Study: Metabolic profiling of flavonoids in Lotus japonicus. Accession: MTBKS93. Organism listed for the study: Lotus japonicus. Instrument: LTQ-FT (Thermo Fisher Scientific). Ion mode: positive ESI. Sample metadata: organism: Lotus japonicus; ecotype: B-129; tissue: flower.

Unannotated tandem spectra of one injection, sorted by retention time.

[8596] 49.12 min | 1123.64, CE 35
1065.62:100 1066.64:55 1105.62:22 1067.57:19 1106.70:13 994.58:8 1107.76:5 1037.68:4 1095.66:4

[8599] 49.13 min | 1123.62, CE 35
1065.58:100 1066.60:61 1105.60:27 1067.71:19 1106.65:14 994.59:8 1037.61:5 1107.65:5 995.59:5 1095.60:4 863.41:3

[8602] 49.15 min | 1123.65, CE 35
1065.67:100 1066.65:61 1105.69:24 1067.66:19 1106.67:17 994.56:8 995.58:4 1107.65:4 1095.59:4 1037.62:3

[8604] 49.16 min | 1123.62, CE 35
1065.60:100 1066.61:60 1105.64:24 1067.69:17 1106.63:15 994.60:7 1107.59:5 995.57:5 1095.56:4 1037.55:3

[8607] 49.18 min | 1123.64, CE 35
1065.60:100 1066.66:63 1105.63:22 1067.74:17 1106.69:17 994.59:6 1107.74:5 1037.64:4

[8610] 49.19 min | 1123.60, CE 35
1065.61:100 1066.60:55 1105.64:21 1067.76:17 1106.68:16 1107.77:6 994.54:5 995.54:4 1096.73:4

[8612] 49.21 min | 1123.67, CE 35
1065.61:100 1066.66:61 1105.63:24 1067.59:21 1106.64:14 994.62:7 1107.73:4 995.65:4 1095.55:4 1038.58:3 1037.56:3

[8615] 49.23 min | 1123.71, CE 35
1065.60:100 1066.61:64 1105.63:24 1067.74:20 1106.66:16 994.61:8 995.60:6 1107.70:5 1095.61:5 1037.59:4

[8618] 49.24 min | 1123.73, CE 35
1065.59:100 1066.63:56 1105.64:21 1067.61:20 1106.65:15 994.61:7 1107.77:6 995.55:5 1037.60:4 1095.63:3

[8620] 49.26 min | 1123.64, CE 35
1065.63:100 1066.65:58 1105.65:21 1067.65:18 1106.71:14 994.56:9 1107.67:5 995.60:4 1038.72:4

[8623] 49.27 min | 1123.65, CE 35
1065.62:100 1066.65:64 1105.57:26 1067.70:21 1106.68:19 994.68:6 1107.73:6 995.61:5 1037.64:4 1095.60:3

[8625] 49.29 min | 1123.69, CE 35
1065.63:100 1066.63:57 1105.69:23 1067.73:20 1106.67:15 994.59:7 1107.72:6 995.56:5 1095.52:4 1038.66:3 863.47:3

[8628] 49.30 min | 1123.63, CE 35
1065.63:100 1066.65:69 1105.70:26 1067.62:19 1106.64:17 994.52:8 1107.68:5 995.69:4 1095.63:4 1038.64:3 863.51:3

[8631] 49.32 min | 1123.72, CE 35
1065.66:100 1066.64:59 1105.64:23 1067.61:21 1106.62:17 994.56:6 1107.77:5 995.55:4 1037.61:4 1095.63:3

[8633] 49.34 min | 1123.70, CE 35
1065.66:100 1066.64:61 1105.67:22 1067.74:21 1106.68:14 994.59:6 995.55:5 1107.72:4 1037.69:4 1095.60:4 863.46:4

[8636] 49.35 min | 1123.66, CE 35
1065.58:100 1066.65:60 1105.67:23 1067.68:19 1106.67:16 994.55:7 1107.80:4 995.64:4 1095.68:4 1037.71:3 863.47:3

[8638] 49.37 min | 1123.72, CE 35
1065.64:100 1066.61:61 1105.63:23 1067.64:18 1106.70:17 994.58:7 995.64:5 1107.66:5 1095.62:3 1037.61:3 1038.64:3 863.48:3

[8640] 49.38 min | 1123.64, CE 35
1065.64:100 1066.63:60 1105.63:23 1067.62:21 1106.67:14 994.61:7 1107.74:6 1037.63:5 995.74:4 1095.61:3

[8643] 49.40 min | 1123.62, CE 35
1065.64:100 1066.68:59 1105.67:26 1067.61:19 1106.69:13 994.55:8 1107.79:6 1095.64:4 1037.59:4 995.59:4 863.37:3

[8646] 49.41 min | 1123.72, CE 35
1065.66:100 1066.62:57 1105.63:25 1067.58:20 1106.63:17 994.55:8 995.62:5 1107.69:4 1095.69:4 1038.59:3 1037.69:3

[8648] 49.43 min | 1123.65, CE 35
1065.66:100 1066.68:63 1105.64:21 1067.69:21 1106.68:16 994.65:9 1107.76:6 1037.56:4 995.62:4

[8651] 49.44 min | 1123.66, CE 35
1065.62:100 1066.58:63 1105.60:25 1067.62:19 1106.65:17 994.58:8 1107.74:6 995.64:4 1037.64:4 1095.57:4 1038.63:3

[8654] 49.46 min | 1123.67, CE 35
1065.58:100 1066.60:60 1105.63:23 1067.60:17 1106.65:14 994.59:7 995.63:5 1107.75:4 1095.64:4 1037.60:3

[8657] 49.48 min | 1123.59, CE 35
1065.65:100 1066.66:66 1105.68:22 1067.62:20 1106.64:16 994.62:8 1037.60:4 1107.73:4 995.76:3 1095.74:3

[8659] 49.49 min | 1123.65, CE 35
1065.62:100 1066.63:65 1105.66:25 1067.62:18 1106.68:15 994.56:7 1037.61:5 1107.80:5 1095.65:4 995.69:4 1038.61:3

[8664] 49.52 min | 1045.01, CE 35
898.99:100 597.25:53 439.27:41 718.85:40 421.31:30 525.20:24 701.17:13 707.04:12 543.37:11 736.77:10 683.20:7 457.16:6 542.63:6 579.45:5 381.35:5 883.26:5

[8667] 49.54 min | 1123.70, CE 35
1065.65:100 1066.65:63 1105.67:23 1067.67:19 1106.70:15 994.58:6 995.63:4 1107.68:4 1037.66:4 1095.65:3

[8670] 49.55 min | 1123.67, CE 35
1065.64:100 1066.65:61 1105.65:27 1067.66:20 1106.71:15 994.55:7 1107.76:6 995.59:5 1037.72:3 1095.71:3

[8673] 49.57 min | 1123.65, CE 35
1065.61:100 1066.61:58 1105.64:25 1067.65:23 1106.69:16 994.65:7 995.68:5 1095.61:5 1107.62:4 1038.61:4 1037.68:3

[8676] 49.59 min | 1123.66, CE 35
1065.63:100 1066.63:58 1105.63:22 1067.57:20 1106.68:14 1107.75:6 994.59:6 995.64:5 1037.69:4 1095.69:3

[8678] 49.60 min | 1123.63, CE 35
1065.64:100 1066.62:59 1105.66:22 1067.74:21 1106.71:14 994.58:7 1107.70:6 1037.60:4 995.57:4 1095.69:3

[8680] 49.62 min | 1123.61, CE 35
1065.64:100 1066.68:68 1105.69:24 1067.66:19 1106.71:18 994.61:8 1107.61:5 1095.64:4 995.56:4 1037.67:4

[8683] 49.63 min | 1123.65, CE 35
1065.61:100 1066.66:60 1105.65:22 1067.65:17 1106.66:15 994.61:9 1107.76:5 995.59:4 1095.66:4 1038.62:4 1037.64:3

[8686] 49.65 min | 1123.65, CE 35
1065.63:100 1066.67:62 1105.64:23 1067.71:21 1106.64:18 994.56:7 1107.66:5 995.61:4 1095.85:4 1037.61:4 1096.69:3

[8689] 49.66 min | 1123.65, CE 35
1065.58:100 1066.59:61 1105.66:24 1067.73:21 1106.63:18 1107.74:6 994.58:6 995.63:5 1095.56:4 1096.75:4 1038.54:3

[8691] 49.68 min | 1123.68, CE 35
1065.54:100 1066.65:62 1105.62:25 1067.59:19 1106.68:14 994.57:7 995.62:6 1107.68:5 1095.52:3

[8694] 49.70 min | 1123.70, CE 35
1065.66:100 1066.67:62 1105.66:24 1067.70:16 1106.75:15 994.56:7 1107.71:6 1037.63:4 1096.67:3

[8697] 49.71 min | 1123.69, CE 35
1065.57:100 1066.61:60 1105.62:24 1067.65:22 1106.65:14 1107.61:6 994.55:6 995.62:5 1095.60:4 1037.59:4

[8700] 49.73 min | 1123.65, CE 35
1065.64:100 1066.63:61 1105.67:25 1067.66:20 1106.72:14 994.63:7 1107.78:5 995.62:4 1095.65:4 1037.64:3 863.47:3

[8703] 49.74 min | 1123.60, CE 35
1065.65:100 1066.63:62 1105.66:25 1067.63:17 1106.65:16 994.54:8 1107.74:4 995.60:4 1037.70:4 1095.65:3

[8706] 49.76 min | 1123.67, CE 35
1065.58:100 1066.63:63 1105.63:25 1067.63:20 1106.63:16 994.60:7 1107.76:6 995.71:4 863.50:4 1095.69:3

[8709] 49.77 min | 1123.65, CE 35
1065.65:100 1066.64:59 1105.62:21 1067.63:17 1106.64:15 1107.59:6 994.60:5 1037.58:4 995.58:4 1095.69:3

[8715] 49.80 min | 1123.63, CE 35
1065.62:100 1066.66:64 1105.64:25 1067.59:16 1106.64:14 994.59:7 995.68:5 1107.70:5 1037.64:4

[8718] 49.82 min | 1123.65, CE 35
1065.63:100 1066.61:58 1105.64:21 1067.68:19 1106.62:15 994.64:7 1107.69:5 995.64:4 1037.65:4 1095.63:3

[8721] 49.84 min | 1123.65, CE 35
1065.60:100 1066.65:61 1067.70:23 1105.66:21 1106.66:13 994.60:9 1107.79:8 1037.69:4 995.52:4

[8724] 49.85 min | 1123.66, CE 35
1065.68:100 1066.63:57 1105.71:26 1067.69:21 1106.66:14 994.59:8 1107.65:5 995.58:4 1095.74:4 1037.66:3 863.53:3

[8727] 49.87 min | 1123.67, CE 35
1065.59:100 1066.63:58 1105.61:25 1067.71:16 1106.67:15 994.53:7 1107.76:6 1037.62:4 995.56:4

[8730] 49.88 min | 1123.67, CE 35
1065.66:100 1066.65:61 1105.69:26 1067.69:21 1106.68:16 994.55:8 1107.68:5 1095.64:5 995.58:4 1037.61:3 863.54:3 1038.62:3

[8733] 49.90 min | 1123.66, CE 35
1065.62:100 1066.66:63 1067.73:23 1105.64:22 1106.68:17 994.61:8 1107.69:5 995.52:4 1037.67:4 1095.71:4 863.53:3

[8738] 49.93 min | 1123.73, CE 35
1065.59:100 1066.62:68 1105.61:22 1067.59:20 1106.64:16 1107.75:6 994.58:6 1037.60:4 995.62:4 1095.59:4

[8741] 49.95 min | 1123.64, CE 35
1065.65:100 1066.61:60 1105.65:21 1067.62:19 1106.63:13 994.62:7 1107.66:5 995.53:4 1038.60:3 1037.68:3 1095.63:3

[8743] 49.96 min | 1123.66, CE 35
1065.67:100 1066.61:64 1105.63:27 1067.69:22 1106.67:16 994.60:7 1107.61:6 995.64:5 1095.64:4 1037.57:4 1038.56:3 1096.58:3

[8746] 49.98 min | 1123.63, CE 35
1065.62:100 1066.60:63 1105.60:23 1106.63:16 1067.62:15 994.57:7 1107.78:4 995.60:4 1037.67:4 1095.55:3

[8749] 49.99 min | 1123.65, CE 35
1065.57:100 1066.61:64 1105.61:24 1067.66:18 1106.65:14 994.57:7 1107.74:6 1037.68:5 995.56:4 1095.66:4

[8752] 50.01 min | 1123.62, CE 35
1065.68:100 1066.64:63 1105.68:21 1067.65:19 1106.67:14 994.56:7 1107.76:6 995.65:4 1095.64:4 1037.75:3

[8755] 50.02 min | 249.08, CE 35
173.09:100 114.96:29 116.95:14 175.08:7 100.97:5 231.00:4

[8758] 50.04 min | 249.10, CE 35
172.99:100 114.93:34 116.97:10 175.07:7 100.98:6 174.10:5 231.09:4

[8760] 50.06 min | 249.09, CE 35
173.03:100 114.97:32 117.07:15 175.00:7 100.96:7 230.87:6 174.12:5

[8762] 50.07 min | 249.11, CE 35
172.98:100 115.00:29 116.97:13 101.07:7 173.98:6 175.03:6 231.07:3

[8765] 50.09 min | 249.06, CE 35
172.96:100 115.02:32 116.97:13 175.04:7 100.98:5 231.11:5 174.03:4

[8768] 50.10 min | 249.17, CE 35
173.00:100 114.97:32 117.09:12 174.96:6 101.09:6 231.12:4

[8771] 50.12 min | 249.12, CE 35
173.00:100 114.94:32 117.02:11 174.96:7 174.09:6 231.06:5 101.03:5

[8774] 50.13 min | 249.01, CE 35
173.00:100 114.96:32 117.00:12 175.06:8 100.91:5 231.09:5

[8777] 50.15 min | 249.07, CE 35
173.01:100 114.96:31 116.96:14 174.94:6 100.98:6 231.08:4 174.02:3

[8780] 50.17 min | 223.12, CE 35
206.98:100 208.05:19 209.04:9

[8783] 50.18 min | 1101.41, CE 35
665.29:100 1043.39:40 666.35:30 1083.54:29 647.33:20 892.34:13 486.24:11 1084.72:11 485.28:10 607.32:8 1044.34:7 891.59:7 339.25:6 632.33:6 648.34:6 893.35:4 859.44:4 514.26:4

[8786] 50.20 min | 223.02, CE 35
207.06:100 208.04:16 208.98:7

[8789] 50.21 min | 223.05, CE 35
207.10:100 208.10:20 209.04:9

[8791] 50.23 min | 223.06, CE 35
207.07:100 208.11:19 209.04:9

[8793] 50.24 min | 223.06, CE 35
207.04:100 208.04:21 208.99:9

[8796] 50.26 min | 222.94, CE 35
207.01:100 208.04:17 209.01:9

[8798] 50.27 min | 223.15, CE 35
207.03:100 208.03:19 209.03:9

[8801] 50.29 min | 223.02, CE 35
207.03:100 208.04:20 208.99:8

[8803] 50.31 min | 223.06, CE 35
207.05:100 208.06:20 209.02:9
